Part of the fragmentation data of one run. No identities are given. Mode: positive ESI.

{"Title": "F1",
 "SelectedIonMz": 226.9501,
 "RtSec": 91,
 "peaks": [[95.004, 4], [96.864, 3], [96.906, 5], [98.096, 5], [108.987, 14], [109.021, 2], [117.060, 9], [129.102, 6], [144.083, 21], [149.079, 4], [158.867, 3], [158.965, 100], [159.136, 3], [161.018, 8], [163.891, 3], [185.161, 4], [187.143, 2], [224.120, 5]]}

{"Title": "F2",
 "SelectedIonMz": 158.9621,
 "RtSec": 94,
 "peaks": [[96.028, 8], [102.047, 8], [103.052, 17], [104.055, 4], [111.102, 5], [115.053, 15], [116.048, 5], [116.972, 8], [117.055, 18], [118.037, 8], [118.941, 6], [128.061, 11], [128.947, 5], [129.054, 16], [130.065, 100], [131.067, 25], [132.084, 6], [132.993, 7], [141.069, 6], [141.973, 6], [143.003, 5], [143.071, 12], [143.107, 5], [144.078, 4], [145.081, 5], [146.092, 6], [152.117, 7], [157.095, 4]]}

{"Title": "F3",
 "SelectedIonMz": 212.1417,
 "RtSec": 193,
 "peaks": [[95.058, 11], [96.080, 3], [97.077, 2], [98.061, 4], [110.070, 100], [111.072, 9], [122.070, 2], [123.053, 5], [124.085, 3], [126.102, 17], [127.086, 4], [129.102, 7], [137.078, 2], [138.125, 7], [139.085, 5], [153.068, 2], [155.095, 3], [155.128, 2], [165.078, 2], [169.107, 4], [176.119, 9], [195.120, 4], [199.119, 4]]}

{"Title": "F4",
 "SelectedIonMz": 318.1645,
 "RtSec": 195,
 "peaks": [[110.069, 25], [120.079, 23], [125.069, 8], [126.101, 8], [129.101, 35], [130.085, 15], [147.112, 27], [148.059, 12], [153.101, 8], [157.084, 11], [181.096, 11], [199.115, 39], [217.133, 15], [227.117, 21], [244.165, 64], [245.167, 11], [254.181, 13], [255.112, 40], [256.115, 7], [268.177, 16], [286.165, 100], [287.165, 8], [291.157, 20], [300.170, 58], [301.174, 9], [303.713, 22], [304.215, 10], [318.165, 11]]}

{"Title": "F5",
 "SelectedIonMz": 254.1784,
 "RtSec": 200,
 "peaks": [[95.052, 8], [96.079, 6], [103.051, 9], [108.076, 6], [109.074, 6], [110.069, 100], [111.070, 7], [120.078, 16], [123.055, 14], [124.084, 11], [126.101, 18], [127.085, 10], [127.106, 8], [128.048, 7], [129.101, 13], [130.064, 24], [137.059, 10], [140.077, 7], [141.069, 9], [141.113, 6], [149.044, 9], [165.074, 11], [180.096, 7], [202.810, 7], [204.073, 8], [208.057, 8], [208.142, 7], [231.142, 7]]}

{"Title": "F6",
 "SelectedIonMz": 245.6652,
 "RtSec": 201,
 "peaks": [[98.059, 42], [103.052, 23], [110.070, 75], [113.108, 16], [115.007, 16], [116.101, 11], [118.065, 14], [120.079, 100], [122.071, 19], [126.102, 20], [129.101, 11], [130.039, 11], [130.064, 37], [136.050, 15], [138.122, 13], [141.065, 14], [142.975, 14], [147.111, 13], [148.073, 19], [153.039, 11], [153.099, 18], [154.072, 40], [158.059, 16], [159.095, 12], [168.079, 18], [173.116, 14], [181.097, 41], [182.083, 25]]}

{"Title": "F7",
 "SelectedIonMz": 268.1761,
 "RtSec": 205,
 "peaks": [[110.070, 59], [120.077, 8], [126.101, 34], [129.100, 42], [130.105, 7], [136.075, 7], [144.080, 13], [155.090, 10], [156.075, 7], [165.076, 7], [169.109, 8], [190.132, 8], [197.116, 10], [202.811, 7], [211.131, 11], [212.143, 100], [212.812, 13], [226.154, 9], [230.190, 14], [231.126, 9], [234.221, 20], [235.205, 7], [242.197, 7], [249.135, 11], [252.232, 23], [253.233, 8], [254.179, 9], [268.176, 28]]}

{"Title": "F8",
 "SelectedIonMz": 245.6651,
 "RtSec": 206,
 "peaks": [[98.058, 8], [102.054, 7], [103.053, 14], [110.071, 8], [120.079, 100], [120.106, 6], [121.082, 7], [123.055, 6], [125.070, 26], [126.100, 9], [129.101, 9], [130.065, 17], [139.083, 6], [141.054, 6], [148.073, 10], [151.074, 6], [154.072, 29], [155.079, 8], [158.098, 5], [160.051, 6], [180.071, 5], [181.097, 83], [182.085, 12], [182.098, 8], [198.101, 6], [212.092, 6], [217.134, 16], [230.191, 9]]}

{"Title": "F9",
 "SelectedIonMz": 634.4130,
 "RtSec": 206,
 "peaks": [[129.099, 10], [157.133, 7], [181.096, 12], [190.125, 8], [229.114, 8], [244.130, 18], [245.098, 9], [251.079, 7], [283.134, 8], [284.029, 10], [297.144, 8], [300.133, 8], [301.024, 7], [314.038, 9], [314.179, 10], [329.143, 7], [341.183, 33], [351.086, 7], [359.176, 8], [378.183, 8], [382.162, 7], [384.144, 7], [391.141, 9], [413.130, 7], [420.217, 7], [443.206, 7], [571.317, 7], [634.415, 100]]}

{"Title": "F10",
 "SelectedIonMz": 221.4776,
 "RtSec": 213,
 "peaks": [[95.058, 12], [97.073, 5], [98.058, 4], [99.091, 7], [100.073, 7], [103.053, 8], [108.055, 6], [109.075, 7], [110.069, 100], [111.073, 11], [112.088, 5], [113.091, 7], [115.084, 5], [119.048, 4], [120.079, 6], [121.063, 6], [122.069, 8], [126.101, 20], [138.126, 7], [139.074, 9], [146.059, 4], [156.076, 5], [162.103, 5], [165.055, 6], [181.076, 4], [185.105, 6], [191.128, 6], [197.128, 7]]}

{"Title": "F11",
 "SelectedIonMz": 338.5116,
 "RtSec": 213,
 "peaks": [[104.051, 7], [110.069, 65], [116.069, 10], [120.079, 15], [129.101, 32], [130.085, 12], [143.117, 8], [147.112, 18], [155.092, 9], [161.105, 7], [184.107, 15], [217.132, 9], [226.127, 38], [226.154, 10], [240.128, 16], [244.130, 9], [244.165, 100], [245.130, 9], [245.167, 13], [249.130, 8], [266.162, 14], [274.153, 10], [285.178, 8], [298.151, 7], [312.150, 16], [313.187, 7], [316.193, 7], [324.700, 19]]}

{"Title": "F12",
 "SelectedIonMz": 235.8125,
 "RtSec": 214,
 "peaks": [[95.058, 3], [96.042, 3], [96.075, 3], [97.075, 6], [99.090, 6], [100.075, 5], [104.062, 4], [105.031, 15], [110.070, 100], [111.072, 4], [112.085, 10], [114.051, 4], [115.086, 5], [126.101, 17], [130.066, 3], [138.065, 4], [138.126, 4], [141.113, 4], [146.057, 3], [149.081, 3], [155.092, 4], [162.103, 4], [174.104, 3], [180.104, 4], [182.093, 3], [185.103, 5], [217.108, 3], [225.169, 3]]}

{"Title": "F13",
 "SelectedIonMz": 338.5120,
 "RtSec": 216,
 "peaks": [[101.105, 5], [104.052, 13], [110.070, 54], [115.084, 8], [120.080, 7], [129.101, 32], [130.084, 8], [143.117, 6], [147.112, 22], [184.107, 10], [189.101, 5], [198.106, 9], [217.133, 17], [226.127, 35], [226.156, 16], [240.127, 20], [244.165, 100], [245.127, 7], [245.150, 10], [245.168, 14], [248.149, 5], [250.129, 7], [266.160, 14], [274.153, 12], [298.155, 13], [312.153, 16], [320.166, 7], [322.847, 6]]}

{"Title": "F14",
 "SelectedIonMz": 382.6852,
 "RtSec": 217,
 "peaks": [[102.053, 19], [110.069, 6], [129.101, 10], [130.084, 6], [147.111, 18], [167.081, 33], [168.083, 5], [178.049, 7], [185.092, 13], [195.076, 21], [196.061, 35], [213.087, 9], [217.133, 20], [226.154, 9], [244.165, 100], [245.128, 12], [245.169, 14], [259.075, 28], [277.085, 6], [286.167, 5], [323.201, 28], [323.703, 12], [341.681, 24], [342.182, 9], [344.706, 6], [350.688, 13], [373.681, 7], [382.686, 10]]}

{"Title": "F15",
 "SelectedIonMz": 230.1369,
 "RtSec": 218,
 "peaks": [[95.084, 10], [105.931, 8], [109.074, 10], [110.070, 82], [112.085, 11], [115.084, 8], [125.068, 12], [126.101, 64], [130.066, 16], [138.065, 12], [140.082, 10], [142.966, 8], [145.929, 15], [147.080, 8], [155.092, 11], [163.940, 13], [179.124, 9], [181.098, 39], [182.084, 9], [183.091, 100], [184.074, 8], [184.094, 17], [186.956, 12], [197.120, 8], [211.089, 15], [212.145, 12], [221.812, 11], [230.139, 36]]}

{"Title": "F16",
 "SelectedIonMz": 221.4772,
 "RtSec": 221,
 "peaks": [[95.048, 13], [103.053, 11], [105.031, 87], [109.100, 8], [110.069, 55], [120.080, 100], [121.062, 20], [126.101, 25], [128.056, 14], [129.102, 16], [137.068, 10], [139.074, 10], [146.095, 11], [165.056, 28], [166.056, 8], [169.109, 8], [173.053, 8], [174.092, 14], [179.125, 8], [183.795, 8], [189.042, 8], [189.128, 10], [191.123, 8], [203.081, 10], [208.153, 9], [212.146, 23], [217.991, 8], [219.111, 45]]}

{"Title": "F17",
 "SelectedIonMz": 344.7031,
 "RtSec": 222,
 "peaks": [[104.051, 15], [110.068, 36], [112.085, 20], [116.068, 28], [120.078, 29], [122.069, 21], [129.100, 100], [133.084, 26], [147.112, 19], [156.077, 20], [167.085, 17], [169.134, 25], [175.119, 22], [181.072, 17], [183.115, 19], [185.078, 99], [195.111, 19], [197.127, 15], [198.148, 45], [226.147, 27], [230.139, 16], [235.813, 36], [238.118, 15], [244.138, 21], [244.165, 30], [327.198, 22], [328.209, 18], [339.717, 15]]}

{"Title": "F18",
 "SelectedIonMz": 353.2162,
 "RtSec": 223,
 "peaks": [[101.069, 4], [102.054, 4], [106.049, 4], [110.069, 18], [116.068, 10], [120.079, 12], [129.101, 14], [130.048, 7], [136.075, 8], [156.075, 5], [166.128, 4], [183.116, 4], [212.142, 5], [214.129, 5], [223.116, 5], [226.116, 9], [244.130, 6], [244.164, 8], [300.688, 4], [302.190, 7], [309.204, 11], [323.199, 100], [323.700, 31], [324.206, 10], [324.707, 4], [331.711, 18], [332.217, 8], [344.701, 5]]}

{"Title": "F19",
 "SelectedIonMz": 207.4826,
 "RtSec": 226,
 "peaks": [[95.059, 30], [98.057, 77], [99.067, 15], [103.052, 100], [110.069, 98], [111.069, 17], [114.091, 53], [117.059, 19], [120.079, 98], [126.100, 15], [128.050, 17], [128.063, 23], [130.066, 37], [138.129, 36], [140.049, 17], [141.068, 16], [143.070, 15], [145.046, 18], [149.944, 17], [154.072, 52], [163.073, 19], [167.057, 21], [169.077, 15], [171.049, 15], [171.090, 17], [193.065, 18], [194.116, 16], [197.094, 18]]}

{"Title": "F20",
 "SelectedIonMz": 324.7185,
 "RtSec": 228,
 "peaks": [[110.070, 30], [126.101, 9], [127.084, 2], [129.101, 30], [155.093, 3], [169.108, 4], [197.139, 9], [199.119, 4], [210.129, 2], [211.140, 3], [222.160, 2], [231.124, 5], [239.187, 2], [247.176, 2], [256.212, 2], [261.187, 12], [268.178, 3], [275.185, 4], [291.156, 20], [292.159, 3], [302.207, 5], [308.184, 3], [310.721, 20], [311.222, 9], [315.713, 6], [316.206, 6], [316.706, 2], [324.719, 100]]}

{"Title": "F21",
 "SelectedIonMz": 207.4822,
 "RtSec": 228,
 "peaks": [[98.060, 27], [103.053, 37], [105.032, 26], [110.070, 60], [111.072, 22], [114.089, 21], [120.079, 100], [122.069, 13], [123.053, 13], [127.084, 16], [129.101, 26], [138.125, 31], [145.042, 13], [149.059, 14], [158.050, 20], [160.090, 21], [163.107, 12], [166.085, 39], [166.119, 13], [169.108, 15], [170.080, 16], [181.133, 13], [183.148, 78], [185.103, 13], [191.071, 31], [195.123, 21], [195.171, 14], [205.099, 13]]}

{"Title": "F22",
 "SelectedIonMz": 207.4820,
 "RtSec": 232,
 "peaks": [[98.059, 61], [110.069, 4], [113.069, 3], [114.090, 30], [120.081, 3], [126.077, 4], [126.103, 4], [127.086, 9], [138.127, 58], [153.064, 2], [154.073, 53], [155.079, 9], [155.153, 26], [156.156, 3], [166.122, 4], [167.156, 3], [181.077, 2], [183.149, 100], [184.152, 8], [194.118, 8], [199.087, 2]]}

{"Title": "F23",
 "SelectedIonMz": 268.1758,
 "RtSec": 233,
 "peaks": [[95.057, 6], [110.069, 52], [117.088, 8], [120.079, 16], [126.101, 19], [129.101, 34], [130.063, 12], [130.084, 8], [152.055, 9], [155.061, 7], [156.079, 6], [169.078, 7], [169.108, 11], [169.788, 7], [196.132, 9], [197.117, 9], [197.139, 7], [207.814, 8], [211.142, 35], [216.816, 100], [217.150, 33], [221.164, 11], [230.190, 8], [231.124, 10], [235.207, 9], [252.232, 23], [261.185, 19], [266.213, 8]]}

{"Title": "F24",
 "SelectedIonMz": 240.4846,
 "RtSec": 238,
 "peaks": [[95.059, 11], [96.078, 3], [97.075, 3], [98.059, 5], [99.090, 5], [109.065, 3], [110.070, 100], [111.075, 7], [112.086, 12], [113.070, 2], [115.085, 5], [120.079, 3], [122.071, 3], [125.071, 5], [126.102, 29], [127.085, 4], [127.099, 2], [130.099, 3], [136.051, 3], [138.064, 3], [143.079, 3], [154.094, 4], [155.091, 4], [157.107, 3], [181.075, 6], [185.100, 3], [188.150, 3], [189.113, 2]]}

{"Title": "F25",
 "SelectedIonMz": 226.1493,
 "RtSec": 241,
 "peaks": [[95.084, 25], [110.069, 100], [111.074, 10], [112.085, 12], [114.091, 9], [114.970, 9], [115.084, 18], [120.079, 18], [121.063, 21], [126.102, 49], [128.949, 9], [130.063, 8], [139.076, 11], [145.928, 18], [146.103, 11], [155.093, 23], [163.040, 10], [163.941, 48], [165.054, 41], [179.124, 20], [181.095, 13], [184.984, 8], [186.958, 10], [197.123, 10], [202.115, 8], [216.819, 21], [224.128, 64], [226.152, 53]]}

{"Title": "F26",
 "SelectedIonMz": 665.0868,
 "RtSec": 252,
 "peaks": [[211.143, 43], [227.105, 20], [231.076, 24], [244.129, 57], [244.162, 21], [314.135, 45], [314.171, 100], [341.181, 36], [342.181, 22], [455.313, 49], [492.257, 58], [492.922, 21], [582.806, 34], [596.635, 91], [596.969, 65], [597.297, 39], [614.286, 30], [625.330, 21], [660.838, 32], [661.320, 44], [661.350, 21], [661.844, 27], [662.331, 55], [662.397, 32], [662.419, 25], [662.825, 27], [663.341, 32], [665.086, 42]]}

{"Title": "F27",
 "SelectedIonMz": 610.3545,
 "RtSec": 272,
 "peaks": [[110.069, 4], [116.069, 4], [169.133, 23], [170.137, 4], [183.149, 14], [195.076, 4], [197.128, 47], [198.131, 6], [211.143, 13], [212.102, 12], [213.123, 100], [214.125, 11], [217.118, 5], [286.176, 17], [296.197, 54], [297.201, 9], [312.192, 5], [314.171, 8], [325.187, 9], [367.271, 10], [395.264, 38], [396.268, 9], [400.218, 4], [497.273, 7], [535.325, 4], [607.381, 15], [608.383, 5], [610.355, 32]]}

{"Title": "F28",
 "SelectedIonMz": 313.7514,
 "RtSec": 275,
 "peaks": [[100.074, 3], [114.090, 91], [115.093, 6], [142.085, 100], [143.088, 7], [150.128, 6], [171.149, 6], [185.165, 21], [186.168, 2], [188.176, 29], [196.133, 10], [213.160, 49], [214.163, 6], [220.167, 8], [227.176, 6], [301.259, 14], [302.264, 2], [305.239, 3], [313.752, 15]]}

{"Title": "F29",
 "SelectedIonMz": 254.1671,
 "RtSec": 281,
 "peaks": [[98.057, 6], [103.051, 18], [110.070, 36], [111.044, 6], [113.054, 5], [115.085, 6], [120.078, 100], [129.102, 39], [130.065, 13], [139.112, 6], [141.066, 6], [146.075, 5], [152.986, 6], [158.115, 7], [169.087, 5], [178.135, 5], [197.132, 5], [211.814, 7], [217.130, 5], [217.816, 5], [219.110, 5], [221.807, 8], [223.157, 6], [229.157, 6], [234.123, 5], [235.206, 16], [240.150, 5], [252.233, 5]]}

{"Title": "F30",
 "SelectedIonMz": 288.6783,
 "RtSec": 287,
 "peaks": [[110.070, 100], [111.073, 6], [116.069, 73], [117.072, 5], [130.064, 4], [131.067, 3], [138.065, 4], [178.134, 13], [183.149, 2], [206.129, 3], [223.155, 43], [224.157, 6], [251.150, 38], [252.153, 6]]}

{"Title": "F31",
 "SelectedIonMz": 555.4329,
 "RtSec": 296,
 "peaks": [[126.054, 2], [155.117, 2], [183.113, 2], [195.113, 3], [200.139, 18], [228.134, 7], [229.154, 42], [230.157, 5], [325.187, 4], [326.207, 100], [327.210, 18], [328.214, 3]]}

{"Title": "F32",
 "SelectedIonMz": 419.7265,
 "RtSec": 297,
 "peaks": [[133.059, 6], [155.080, 16], [183.149, 12], [213.087, 11], [217.133, 13], [230.113, 100], [231.116, 10], [240.170, 4], [245.128, 10], [252.134, 10], [337.223, 29], [338.226, 6], [365.218, 24], [366.221, 5], [399.203, 11], [400.205, 2]]}

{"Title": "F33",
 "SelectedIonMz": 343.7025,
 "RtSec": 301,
 "peaks": [[112.085, 17], [120.079, 11], [127.085, 5], [140.081, 3], [142.096, 28], [154.096, 3], [155.081, 9], [156.094, 11], [157.108, 9], [169.108, 16], [183.149, 5], [186.135, 8], [197.103, 14], [214.129, 54], [215.132, 5], [216.133, 3], [217.133, 7], [229.154, 100], [230.158, 12], [274.155, 2], [278.156, 3], [294.156, 2], [310.198, 3], [311.183, 13]]}

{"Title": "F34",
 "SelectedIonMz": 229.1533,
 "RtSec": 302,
 "peaks": [[95.056, 68], [95.084, 30], [97.966, 55], [102.035, 29], [104.046, 26], [104.058, 31], [111.074, 37], [112.109, 26], [114.056, 30], [115.049, 36], [117.054, 35], [117.068, 42], [125.070, 39], [130.063, 54], [131.069, 34], [143.061, 28], [146.058, 27], [154.063, 25], [155.071, 28], [158.064, 36], [158.100, 29], [168.083, 29], [169.077, 29], [170.059, 29], [181.097, 100], [182.055, 24], [183.091, 31], [210.184, 27]]}

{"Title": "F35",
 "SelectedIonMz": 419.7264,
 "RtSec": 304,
 "peaks": [[116.069, 11], [120.079, 4], [127.085, 3], [127.147, 2], [133.059, 5], [147.076, 3], [149.022, 13], [155.081, 16], [183.149, 14], [185.093, 5], [211.144, 2], [212.101, 2], [213.087, 16], [217.134, 12], [229.155, 4], [230.113, 100], [231.117, 10], [240.169, 3], [244.131, 2], [245.129, 11], [252.133, 7], [268.165, 3], [337.222, 22], [338.226, 6], [365.218, 21], [366.221, 4], [399.202, 11], [400.206, 4]]}

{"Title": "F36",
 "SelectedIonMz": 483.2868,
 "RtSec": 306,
 "peaks": [[169.133, 2], [183.149, 9], [211.144, 13], [215.139, 100], [216.142, 10], [308.197, 4], [316.186, 9], [316.693, 2], [317.191, 2], [367.215, 3], [376.220, 3], [391.235, 2], [409.244, 3], [415.742, 2], [417.740, 7], [418.239, 2], [421.281, 3], [424.747, 3], [474.281, 9], [474.782, 5], [483.287, 5]]}

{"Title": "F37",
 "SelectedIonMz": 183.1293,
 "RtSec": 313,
 "peaks": [[95.084, 40], [97.967, 100], [98.982, 25], [100.929, 9], [101.948, 7], [101.967, 7], [104.057, 7], [105.069, 8], [107.083, 8], [109.099, 8], [114.970, 10], [115.051, 7], [118.942, 30], [121.098, 7], [123.079, 93], [126.967, 10], [127.975, 10], [128.938, 18], [133.088, 7], [137.094, 9], [145.939, 13], [148.047, 7], [161.060, 21], [163.943, 21], [165.068, 10], [165.094, 11], [169.060, 10], [181.096, 10]]}

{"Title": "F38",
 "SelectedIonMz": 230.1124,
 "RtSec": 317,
 "peaks": [[113.101, 29], [115.053, 24], [115.084, 24], [117.058, 28], [117.935, 22], [118.062, 36], [118.940, 48], [119.067, 23], [120.079, 32], [122.093, 29], [123.053, 29], [124.964, 25], [125.069, 58], [128.050, 41], [128.949, 51], [130.064, 41], [132.046, 29], [132.101, 33], [141.104, 24], [142.084, 25], [144.079, 62], [155.060, 100], [181.098, 76], [183.054, 86], [186.095, 35], [201.062, 42], [211.051, 47], [214.079, 22]]}

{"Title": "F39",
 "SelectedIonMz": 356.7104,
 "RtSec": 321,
 "peaks": [[110.070, 4], [112.086, 3], [116.069, 23], [120.080, 8], [136.073, 3], [141.101, 9], [152.079, 5], [153.102, 7], [155.105, 28], [169.103, 11], [181.097, 7], [183.124, 12], [183.148, 5], [197.102, 4], [212.150, 3], [217.133, 9], [223.119, 9], [229.154, 100], [230.157, 10], [240.145, 36], [241.148, 5], [269.105, 5], [277.109, 3], [291.165, 4], [292.175, 3], [300.170, 4], [320.172, 4], [337.197, 8]]}

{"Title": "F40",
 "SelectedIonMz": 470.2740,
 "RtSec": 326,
 "peaks": [[110.071, 9], [116.069, 55], [148.058, 8], [155.084, 7], [165.102, 8], [183.148, 14], [197.127, 9], [209.128, 30], [213.126, 7], [215.138, 84], [216.142, 14], [217.133, 16], [229.155, 100], [230.156, 11], [244.128, 16], [244.164, 8], [245.129, 17], [263.137, 22], [310.177, 26], [311.178, 11], [325.140, 9], [353.133, 7], [360.227, 9], [423.259, 94], [424.261, 23], [459.212, 7], [467.246, 8], [470.278, 13]]}

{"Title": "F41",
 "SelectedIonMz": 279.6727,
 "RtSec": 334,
 "peaks": [[95.062, 48], [95.087, 52], [97.101, 62], [103.051, 46], [116.068, 69], [120.078, 46], [129.100, 56], [132.099, 46], [141.099, 55], [145.079, 85], [146.097, 55], [150.072, 46], [156.073, 46], [156.100, 49], [167.058, 100], [172.062, 49], [178.135, 92], [194.175, 50], [199.078, 54], [199.145, 62], [201.045, 65], [204.964, 46], [226.159, 56], [232.153, 46], [247.137, 63], [256.055, 45], [266.162, 48], [273.176, 45]]}

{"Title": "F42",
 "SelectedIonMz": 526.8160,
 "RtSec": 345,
 "peaks": [[116.069, 29], [169.131, 7], [185.128, 4], [213.122, 10], [215.138, 12], [229.154, 100], [230.159, 10], [298.213, 5], [302.149, 6], [326.208, 6], [376.217, 5], [376.716, 4], [398.750, 5], [399.753, 4], [412.743, 7], [425.208, 6], [425.709, 5], [426.209, 5], [441.762, 31], [442.265, 17], [461.269, 8], [470.274, 4], [474.745, 7], [475.244, 8], [524.276, 10], [524.783, 8], [525.284, 7], [526.816, 100]]}

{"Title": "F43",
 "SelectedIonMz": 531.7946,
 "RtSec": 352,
 "peaks": [[110.069, 9], [116.069, 36], [120.079, 8], [136.074, 8], [155.080, 11], [183.112, 27], [183.150, 11], [187.107, 14], [195.111, 12], [211.144, 7], [215.139, 100], [216.142, 13], [217.134, 10], [229.154, 62], [230.113, 7], [230.158, 7], [244.128, 16], [263.135, 8], [308.159, 8], [308.197, 13], [310.670, 7], [316.187, 8], [319.679, 7], [326.206, 46], [409.238, 10], [417.740, 18], [418.242, 8], [426.272, 11]]}

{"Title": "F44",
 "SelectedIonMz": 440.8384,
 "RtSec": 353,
 "peaks": [[114.089, 7], [116.069, 16], [136.075, 4], [142.085, 10], [185.165, 19], [186.166, 3], [213.160, 32], [214.162, 5], [229.156, 5], [230.197, 5], [235.143, 3], [244.129, 2], [263.139, 2], [266.165, 2], [326.243, 100], [327.247, 17], [328.250, 3], [334.763, 7], [335.263, 3], [343.280, 2], [399.200, 2], [439.243, 3], [439.328, 12], [440.839, 9]]}

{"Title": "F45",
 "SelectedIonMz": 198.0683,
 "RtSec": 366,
 "peaks": [[97.099, 4], [100.074, 6], [101.075, 5], [112.955, 8], [115.054, 10], [117.933, 7], [126.045, 4], [128.950, 10], [129.055, 14], [130.064, 9], [141.054, 7], [142.159, 8], [153.057, 9], [154.064, 62], [155.071, 15], [156.080, 7], [169.077, 27], [170.082, 18], [171.086, 7], [172.016, 5], [173.029, 20], [179.059, 7], [180.068, 6], [181.076, 100], [182.083, 55], [183.087, 12], [186.038, 17], [198.068, 24]]}

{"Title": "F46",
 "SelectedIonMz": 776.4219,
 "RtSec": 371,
 "peaks": [[116.068, 4], [197.127, 4], [215.139, 19], [229.153, 4], [230.113, 16], [244.129, 17], [245.113, 100], [246.115, 11], [296.197, 5], [326.207, 13], [331.161, 9], [360.192, 5], [395.263, 5], [455.265, 6], [473.275, 38], [474.278, 16], [530.295, 6], [583.323, 20], [626.355, 9], [627.361, 5], [707.410, 10], [708.407, 5], [725.417, 27], [726.425, 14], [772.463, 10], [773.466, 4], [774.423, 8], [776.420, 8]]}

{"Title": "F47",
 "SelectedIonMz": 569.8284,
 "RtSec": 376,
 "peaks": [[116.069, 9], [132.101, 11], [171.149, 16], [185.164, 11], [199.144, 14], [211.144, 7], [213.159, 32], [215.139, 8], [227.102, 17], [229.154, 13], [230.113, 7], [244.130, 7], [245.113, 100], [246.117, 11], [292.166, 8], [312.227, 14], [342.180, 7], [358.198, 28], [359.204, 7], [360.191, 13], [405.213, 9], [455.264, 13], [470.763, 16], [471.262, 9], [472.291, 7], [474.746, 6], [486.260, 6], [569.830, 7]]}

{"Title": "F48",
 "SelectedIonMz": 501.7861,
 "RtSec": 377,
 "peaks": [[116.069, 17], [120.079, 7], [127.085, 6], [136.074, 30], [155.080, 14], [183.149, 6], [185.165, 45], [186.166, 6], [213.160, 50], [217.133, 13], [229.154, 100], [230.157, 11], [244.129, 7], [245.129, 16], [261.124, 8], [286.175, 22], [376.222, 13], [377.226, 5], [380.195, 5], [383.228, 60], [384.230, 12], [388.185, 6], [395.709, 6], [399.204, 19], [400.207, 5], [408.193, 8], [473.277, 6], [501.787, 13]]}

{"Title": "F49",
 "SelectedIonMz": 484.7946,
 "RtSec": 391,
 "peaks": [[116.069, 16], [120.080, 20], [132.101, 80], [197.127, 8], [215.139, 8], [245.127, 7], [279.172, 10], [280.168, 6], [296.199, 11], [297.187, 100], [297.687, 32], [298.176, 21], [299.178, 7], [342.181, 21], [345.712, 82], [346.214, 34], [346.715, 8], [369.249, 12], [376.221, 9], [395.267, 11], [397.245, 41], [398.244, 11], [419.249, 9], [419.748, 9], [468.313, 11], [473.276, 36], [474.279, 7], [484.793, 13]]}

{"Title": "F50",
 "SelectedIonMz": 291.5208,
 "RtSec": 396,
 "peaks": [[110.070, 100], [111.072, 8], [126.101, 67], [127.086, 6], [129.099, 6], [155.095, 6], [157.064, 9], [190.132, 19], [204.129, 8], [216.144, 12], [237.148, 9], [239.156, 10], [244.139, 11], [249.166, 30], [256.170, 14], [258.833, 16], [282.190, 64], [282.863, 7], [288.189, 7]]}

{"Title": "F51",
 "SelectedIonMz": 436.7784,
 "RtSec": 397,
 "peaks": [[110.068, 17], [116.070, 16], [120.080, 31], [132.101, 59], [134.024, 12], [149.024, 18], [155.084, 63], [169.133, 30], [174.131, 15], [183.080, 71], [184.083, 13], [197.128, 41], [198.133, 15], [295.191, 15], [296.197, 100], [297.161, 14], [297.200, 12], [309.156, 15], [317.710, 48], [337.724, 12], [342.184, 24], [367.268, 27], [393.249, 18], [395.263, 81], [396.271, 19], [396.332, 12], [428.267, 14], [436.781, 64]]}

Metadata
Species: Photorhabdus
Mass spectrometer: impact
Preparation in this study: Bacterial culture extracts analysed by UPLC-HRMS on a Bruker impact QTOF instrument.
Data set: Xenorhabdus Photorhabdus GoetheUni
